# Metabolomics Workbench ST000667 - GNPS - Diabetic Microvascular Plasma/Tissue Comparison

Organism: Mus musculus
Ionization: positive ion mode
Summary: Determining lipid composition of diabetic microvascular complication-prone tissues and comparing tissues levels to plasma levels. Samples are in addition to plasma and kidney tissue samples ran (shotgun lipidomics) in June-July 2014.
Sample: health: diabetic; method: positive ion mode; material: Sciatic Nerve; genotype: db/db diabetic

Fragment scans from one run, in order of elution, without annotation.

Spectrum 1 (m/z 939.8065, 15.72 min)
59.0639 6
854.7473 1
857.7517 1
879.5054 1
939.8100 100

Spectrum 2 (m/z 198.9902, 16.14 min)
57.9369 16
98.9618 28
98.9757 12
116.9490 16
130.9671 46
134.9579 11
157.9748 100
158.9722 18
175.9858 11
180.9773 25

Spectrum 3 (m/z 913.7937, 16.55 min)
59.0630 5
826.5703 5
853.5711 1
913.7893 100

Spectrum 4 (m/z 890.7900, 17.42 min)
59.0630 6
591.5365 3
603.5160 1
705.5690 6
803.5069 2
803.5446 17
803.5758 5
890.7976 100

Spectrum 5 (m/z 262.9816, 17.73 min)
101.0092 7
104.9931 57
116.9684 15
143.0199 4
143.0543 6
180.9794 7
195.0364 21
203.0757 5
220.9695 3
262.9810 100

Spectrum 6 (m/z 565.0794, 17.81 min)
116.9684 3
195.0359 26
268.9486 3
295.0020 1
310.9969 5
329.0071 15
353.0435 3
371.0535 100
565.0804 9

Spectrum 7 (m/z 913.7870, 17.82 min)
59.0642 6
590.7023 3
719.4393 1
769.2924 3
825.5773 3
826.5569 6
826.5900 3
850.5029 4
853.5266 3
913.7870 100

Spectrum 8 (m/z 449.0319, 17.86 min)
116.9697 22
164.9203 21
255.0038 37
284.8705 19
306.8395 14
306.8545 24
428.8497 16
428.8852 16
431.0191 29
449.0305 100

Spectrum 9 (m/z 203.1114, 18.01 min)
82.9995 59
101.0089 100
111.0050 10
119.0188 22
143.0189 18
143.0544 56
161.0299 11
161.0650 33
161.9706 9
203.1103 20

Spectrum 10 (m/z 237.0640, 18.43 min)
88.9378 5
98.9765 23
114.9528 5
116.9688 100
134.9788 9
152.9883 3
158.9965 11
159.0334 5
177.0072 3
195.0364 83

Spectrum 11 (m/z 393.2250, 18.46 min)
149.0237 82
195.0355 28
216.9507 23
253.0864 23
289.0164 20
310.9662 21
332.9746 22
374.9374 43
376.2644 100
393.2303 31

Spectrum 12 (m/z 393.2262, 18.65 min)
149.0233 65
195.0342 15
216.9458 22
272.9432 24
288.9871 6
332.9238 10
332.9431 8
332.9920 8
374.9415 25
376.2576 100
